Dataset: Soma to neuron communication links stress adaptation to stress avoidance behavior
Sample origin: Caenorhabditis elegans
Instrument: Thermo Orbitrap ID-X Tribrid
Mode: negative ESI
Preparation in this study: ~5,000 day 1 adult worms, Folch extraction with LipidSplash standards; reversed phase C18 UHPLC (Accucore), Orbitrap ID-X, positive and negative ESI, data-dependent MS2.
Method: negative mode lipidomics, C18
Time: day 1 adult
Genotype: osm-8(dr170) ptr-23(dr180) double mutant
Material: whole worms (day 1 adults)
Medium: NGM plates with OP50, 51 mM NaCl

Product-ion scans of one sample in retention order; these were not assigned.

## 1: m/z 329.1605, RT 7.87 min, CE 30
[59.0139:100]
[63.9670:17]
[87.0087:52]
[143.0720:24]
[329.1627:82]

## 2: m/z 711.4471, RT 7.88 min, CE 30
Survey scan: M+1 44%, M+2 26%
[88.3027:47]
[111.6850:40]
[277.2179:61]
[353.0360:100]
[701.4831:42]

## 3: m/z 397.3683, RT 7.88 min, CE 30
[59.0140:15]
[69.8848:11]
[270.1582:12]
[351.3679:19]
[397.3730:100]

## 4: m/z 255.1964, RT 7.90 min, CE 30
[59.0140:5]
[255.1971:100]

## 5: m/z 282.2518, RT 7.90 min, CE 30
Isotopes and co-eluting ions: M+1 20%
[60.7305:7]
[101.0744:7]
[129.8900:8]
[139.2273:8]
[172.7840:7]
[282.2522:100]

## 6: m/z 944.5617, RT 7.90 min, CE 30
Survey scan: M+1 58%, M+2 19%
[128.3876:3]
[137.4751:3]
[141.0168:100]
[153.4379:2]
[279.2329:6]

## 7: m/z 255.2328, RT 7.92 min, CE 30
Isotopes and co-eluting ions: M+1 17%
[57.0342:1]
[59.0135:1]
[255.2325:100]

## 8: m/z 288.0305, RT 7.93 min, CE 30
[59.0138:100]
[83.8677:2]
[87.0086:3]
[149.0025:2]
[185.9631:6]
[203.9721:12]
[227.9734:14]
[228.9809:5]

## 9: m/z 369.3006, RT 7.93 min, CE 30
[59.0138:39]
[87.9718:22]
[99.0091:22]
[369.3036:100]

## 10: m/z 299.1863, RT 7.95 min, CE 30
[59.0140:78]
[87.0089:60]
[91.8853:34]
[217.0021:71]
[299.1883:100]

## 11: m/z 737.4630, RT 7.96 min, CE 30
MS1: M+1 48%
[109.3743:95]
[165.7020:95]
[297.1018:100]
[502.0742:95]

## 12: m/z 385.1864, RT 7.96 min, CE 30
[59.0138:100]
[72.0986:43]
[113.0607:55]
[281.8747:39]

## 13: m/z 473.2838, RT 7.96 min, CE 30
[59.0138:35]
[87.0089:11]
[111.8820:7]
[143.0718:8]
[473.2828:100]

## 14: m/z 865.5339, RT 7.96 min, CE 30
[168.0438:9]
[224.0706:6]
[257.2279:8]
[258.2307:9]
[279.2332:81]
[280.2366:100]
[281.2391:47]
[282.2428:11]
[301.2172:37]
[302.2208:39]
[303.2241:25]
[304.2310:7]
[790.5281:18]
[791.5361:25]

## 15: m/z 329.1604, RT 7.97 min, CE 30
[59.0137:100]
[87.0089:43]
[93.3568:17]
[162.6094:17]
[329.1582:90]

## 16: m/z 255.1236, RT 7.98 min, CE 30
[87.0087:76]
[255.1241:100]

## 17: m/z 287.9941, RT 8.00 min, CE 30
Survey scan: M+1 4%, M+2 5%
[59.0138:100]
[185.9632:4]
[203.9734:13]
[227.9727:15]
[287.9953:3]

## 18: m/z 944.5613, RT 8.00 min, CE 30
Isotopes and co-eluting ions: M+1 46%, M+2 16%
[141.0168:100]
[279.2309:4]
[301.2188:5]
[554.7527:2]

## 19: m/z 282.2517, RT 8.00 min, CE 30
[81.0346:7]
[99.0457:6]
[178.1882:6]
[228.9132:7]
[282.2520:100]

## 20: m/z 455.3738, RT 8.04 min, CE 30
[59.0139:100]
[60.3416:42]
[106.4264:35]
[134.1143:44]
[144.4318:38]
[166.4501:34]

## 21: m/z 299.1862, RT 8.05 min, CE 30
[59.0139:89]
[87.0090:36]
[194.1564:30]
[274.9839:28]
[281.2150:41]
[299.1886:100]

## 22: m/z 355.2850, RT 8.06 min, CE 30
[59.0139:98]
[59.2242:30]
[99.6807:30]
[116.4508:34]
[119.1643:37]
[161.7323:33]
[170.3190:29]
[295.2277:34]
[311.5106:33]
[355.2875:100]

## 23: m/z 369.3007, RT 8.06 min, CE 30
[53.9221:23]
[59.0140:40]
[97.0664:24]
[129.1346:20]
[369.3062:100]

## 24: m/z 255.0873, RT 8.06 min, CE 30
[255.0832:1]
[255.1250:1]
[255.1620:1]
[255.1967:13]
[255.2324:100]
[255.2595:1]

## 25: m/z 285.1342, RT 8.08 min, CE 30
[59.0139:100]
[285.1331:68]

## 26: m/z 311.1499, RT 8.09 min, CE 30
[223.2067:100]
[248.0514:63]
[293.2910:50]

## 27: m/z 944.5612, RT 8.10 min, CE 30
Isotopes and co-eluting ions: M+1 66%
[101.0456:4]
[141.0169:100]
[296.8890:6]
[481.7935:5]
[502.2362:6]

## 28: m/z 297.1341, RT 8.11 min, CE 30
[82.0156:100]

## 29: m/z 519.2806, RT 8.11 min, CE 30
[59.0138:100]
[97.0658:41]
[113.0606:43]
[246.9589:37]
[375.3878:40]

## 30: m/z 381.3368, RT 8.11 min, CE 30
[55.7551:81]
[56.5324:88]
[70.8879:88]
[79.4447:100]
[255.4029:85]
[296.7451:83]

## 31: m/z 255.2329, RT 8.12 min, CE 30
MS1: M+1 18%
[87.0087:1]
[255.2326:100]

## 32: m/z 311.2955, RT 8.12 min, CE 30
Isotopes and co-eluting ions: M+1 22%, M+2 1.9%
[311.2208:2]
[311.2956:100]

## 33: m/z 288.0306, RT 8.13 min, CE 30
[59.0138:100]
[107.8722:3]
[110.9338:2]
[185.9629:5]
[203.9727:13]
[227.9727:15]
[228.9808:3]

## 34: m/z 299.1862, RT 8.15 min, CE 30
[59.0139:45]
[87.0087:62]
[113.0606:57]
[137.0153:34]
[217.0030:75]
[234.1010:35]
[281.2122:37]
[299.1890:100]

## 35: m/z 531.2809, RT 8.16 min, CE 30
[59.0139:100]
[87.0092:79]
[187.1915:54]
[212.8605:60]
[302.9339:65]
[311.0310:53]
[398.8346:60]
[462.8780:63]

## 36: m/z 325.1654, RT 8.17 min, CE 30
[195.0589:51]
[281.2140:100]
[325.1631:96]

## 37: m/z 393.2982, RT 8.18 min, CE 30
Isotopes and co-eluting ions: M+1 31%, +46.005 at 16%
[59.0139:15]
[73.0562:8]
[311.2955:100]
[393.2997:20]

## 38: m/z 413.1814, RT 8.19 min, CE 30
[59.0140:100]
[126.8540:29]
[143.9506:41]
[325.7496:30]
[395.3146:35]

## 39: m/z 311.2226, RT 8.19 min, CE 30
[311.2208:1]
[311.2956:100]

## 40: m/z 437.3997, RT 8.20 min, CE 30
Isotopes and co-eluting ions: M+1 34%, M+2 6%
[59.0137:1]
[113.0609:1]
[236.9814:1]
[351.9397:1]
[354.1857:1]
[437.4006:100]

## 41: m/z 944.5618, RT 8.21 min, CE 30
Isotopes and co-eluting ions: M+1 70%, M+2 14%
[133.0750:5]
[138.8460:5]
[141.0168:100]
[255.0654:4]
[373.9944:5]

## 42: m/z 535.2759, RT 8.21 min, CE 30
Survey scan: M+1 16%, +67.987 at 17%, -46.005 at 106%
[59.0138:100]
[147.9993:64]
[232.8452:67]
[309.0585:70]
[318.0196:89]
[492.6798:76]

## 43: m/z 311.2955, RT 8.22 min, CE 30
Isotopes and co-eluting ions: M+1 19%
[223.2069:1]
[311.2957:100]

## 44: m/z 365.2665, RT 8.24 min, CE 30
[73.7368:16]
[76.8817:21]
[92.1096:24]
[283.2653:100]

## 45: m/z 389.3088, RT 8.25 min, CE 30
[59.0138:100]
[84.8385:6]
[87.0087:10]
[87.6899:7]
[123.4216:7]
[124.2684:7]
[153.7348:6]
[193.7760:7]

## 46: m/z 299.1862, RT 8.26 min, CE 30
[59.0140:71]
[217.0036:41]
[299.1884:100]

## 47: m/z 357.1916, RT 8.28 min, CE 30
[59.0139:100]
[87.0086:60]
[131.0763:28]
[143.0714:38]
[234.2760:28]
[257.1960:29]
[357.1894:53]

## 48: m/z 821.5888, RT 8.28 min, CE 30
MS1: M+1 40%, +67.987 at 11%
[99.0086:100]
[301.2188:2]

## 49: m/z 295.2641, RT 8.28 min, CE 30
[50.9995:11]
[75.9909:11]
[295.2636:100]

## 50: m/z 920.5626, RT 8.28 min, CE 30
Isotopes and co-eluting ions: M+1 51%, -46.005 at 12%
[141.0168:100]
[192.7891:6]
[408.8299:5]
[529.5864:7]

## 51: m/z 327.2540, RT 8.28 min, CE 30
[59.0138:43]
[245.1023:20]
[327.2573:100]

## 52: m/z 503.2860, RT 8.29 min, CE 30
[54.1899:46]
[59.0139:100]
[74.3778:39]
[74.6319:40]
[131.4424:42]
[145.1761:41]
[172.7323:46]
[190.2697:40]

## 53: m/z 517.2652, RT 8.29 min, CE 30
[59.0140:100]
[80.1429:50]
[107.2853:47]
[113.0610:46]
[127.5044:35]
[136.2276:47]
[136.9215:39]

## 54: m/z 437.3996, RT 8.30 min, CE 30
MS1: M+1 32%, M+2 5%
[105.0556:1]
[132.8946:1]
[164.1616:1]
[437.4005:100]

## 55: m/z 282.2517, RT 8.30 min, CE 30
[57.0346:5]
[74.1037:5]
[87.0693:5]
[218.0566:7]
[282.2523:100]

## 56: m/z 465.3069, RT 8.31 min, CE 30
[58.0907:34]
[59.0138:100]
[70.8243:31]
[85.1396:30]
[167.6873:33]
[265.0469:29]

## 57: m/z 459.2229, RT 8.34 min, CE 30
[59.0139:100]
[101.0615:21]
[113.0614:31]
[150.9123:22]
[313.2551:21]
[381.2017:30]
[440.2559:23]
[459.2277:53]

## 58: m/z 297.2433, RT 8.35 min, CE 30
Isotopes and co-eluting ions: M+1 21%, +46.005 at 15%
[121.0299:4]
[297.2432:100]

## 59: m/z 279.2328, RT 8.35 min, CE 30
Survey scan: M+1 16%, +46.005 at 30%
[59.0039:10]
[59.0139:8]
[202.1019:8]
[274.1399:9]
[279.2329:100]

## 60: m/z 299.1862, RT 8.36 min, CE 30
[59.0140:100]
[87.0088:89]
[217.0034:47]
[299.1891:72]

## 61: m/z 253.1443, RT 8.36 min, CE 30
[209.1545:100]
[253.1467:16]

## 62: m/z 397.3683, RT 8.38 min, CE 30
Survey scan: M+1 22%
[52.9422:6]
[59.0137:10]
[81.9329:5]
[157.1008:5]
[351.3627:12]
[397.3714:100]

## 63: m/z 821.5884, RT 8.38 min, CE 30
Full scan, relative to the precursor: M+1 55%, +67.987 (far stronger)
[92.7059:7]
[97.2527:8]
[99.0086:100]
[264.8438:8]
[265.5793:7]
[609.4714:8]

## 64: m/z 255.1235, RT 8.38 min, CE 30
[255.1247:1]
[255.1622:1]
[255.1970:11]
[255.2325:100]
[255.2600:2]

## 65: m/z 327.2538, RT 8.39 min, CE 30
[59.0138:31]
[87.0090:24]
[99.1003:17]
[113.0612:19]
[327.2561:100]

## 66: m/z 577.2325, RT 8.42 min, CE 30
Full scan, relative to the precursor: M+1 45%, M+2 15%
[83.8991:4]
[116.9132:5]
[277.2703:4]
[292.2497:4]
[361.1298:5]
[397.0698:4]
[493.1399:78]
[494.1420:6]
[561.2030:100]
[562.2007:20]
[577.2332:41]

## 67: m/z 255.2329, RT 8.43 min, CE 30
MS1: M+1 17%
[87.0089:1]
[211.1341:1]
[255.2326:100]

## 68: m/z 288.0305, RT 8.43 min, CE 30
[59.0138:100]
[185.9626:5]
[193.8232:3]
[203.9726:15]
[227.9735:14]
[228.9807:4]

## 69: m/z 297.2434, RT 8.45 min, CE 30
[148.9483:4]
[297.2435:100]

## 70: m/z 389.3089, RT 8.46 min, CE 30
[51.0052:5]
[52.9906:5]
[59.0138:100]
[160.8225:5]

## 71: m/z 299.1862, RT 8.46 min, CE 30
[59.0136:59]
[60.9981:24]
[87.0089:39]
[113.0610:28]
[121.0639:27]
[169.1942:26]
[173.2156:24]
[217.0036:29]
[299.1886:100]

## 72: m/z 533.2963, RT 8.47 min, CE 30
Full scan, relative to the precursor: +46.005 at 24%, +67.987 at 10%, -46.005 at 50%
[67.2545:96]
[78.8908:100]
[93.5608:91]
[210.2647:88]

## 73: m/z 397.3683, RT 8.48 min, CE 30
[59.0137:11]
[255.0253:8]
[269.9202:8]
[291.7246:10]
[294.9121:8]
[351.3655:13]
[397.3739:100]

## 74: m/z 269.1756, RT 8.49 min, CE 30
[72.9933:59]
[269.1776:100]

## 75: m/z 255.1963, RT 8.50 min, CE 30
[87.0085:6]
[255.1968:100]

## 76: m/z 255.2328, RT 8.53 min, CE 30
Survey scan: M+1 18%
[87.0091:1]
[255.2324:100]

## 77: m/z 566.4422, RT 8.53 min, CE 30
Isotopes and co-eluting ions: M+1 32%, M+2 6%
[99.0086:100]

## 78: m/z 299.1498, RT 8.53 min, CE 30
[59.0139:94]
[87.0088:83]
[113.0606:47]
[151.0791:38]
[217.0014:60]
[299.1518:100]

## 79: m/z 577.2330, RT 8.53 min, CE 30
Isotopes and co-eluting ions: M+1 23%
[127.1442:28]
[133.9183:29]
[158.0430:30]
[493.1386:100]
[561.2036:94]
[577.2366:61]

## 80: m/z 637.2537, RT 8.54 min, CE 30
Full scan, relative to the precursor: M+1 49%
[68.5491:44]
[109.3456:46]
[138.8127:43]
[493.1514:41]
[561.2028:100]
[577.2318:60]

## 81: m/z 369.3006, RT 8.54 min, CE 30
[58.3337:17]
[59.0139:38]
[63.6517:17]
[64.2946:21]
[68.6903:19]
[214.4050:17]
[217.2799:17]
[253.5469:25]
[369.3060:100]

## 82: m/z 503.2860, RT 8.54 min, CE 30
[59.0139:100]
[132.0231:28]
[202.8918:34]
[286.0830:31]

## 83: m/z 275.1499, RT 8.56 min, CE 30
[50.0229:28]
[59.0139:83]
[62.9959:24]
[70.9962:25]
[99.0447:38]
[113.0612:25]
[143.0713:47]
[275.1518:100]

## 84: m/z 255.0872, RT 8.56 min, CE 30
[211.1331:100]

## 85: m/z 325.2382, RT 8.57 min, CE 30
[281.2125:48]
[325.2364:100]

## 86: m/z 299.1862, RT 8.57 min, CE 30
[58.0817:23]
[59.0138:77]
[66.8923:22]
[66.9855:24]
[87.0090:35]
[168.0968:28]
[212.9475:24]
[299.1884:100]

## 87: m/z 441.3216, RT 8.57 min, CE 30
[59.0137:100]
[121.8719:45]
[304.1924:49]
[441.3224:57]

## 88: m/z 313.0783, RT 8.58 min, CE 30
[59.0138:35]
[87.0088:7]
[91.0219:100]

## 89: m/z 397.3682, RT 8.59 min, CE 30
[59.0140:23]
[72.8769:10]
[101.0941:11]
[337.8284:11]
[397.3732:100]

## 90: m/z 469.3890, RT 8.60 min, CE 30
[51.9797:57]
[59.0138:91]
[75.0087:100]
[110.0928:50]
[164.8154:50]
[250.9628:49]
[251.2349:53]
[337.0769:65]

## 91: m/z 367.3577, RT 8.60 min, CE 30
[53.4355:16]
[56.5497:19]
[88.3652:18]
[96.6126:20]
[135.1732:19]
[176.2441:19]
[218.4568:17]
[288.6372:18]
[367.3622:100]
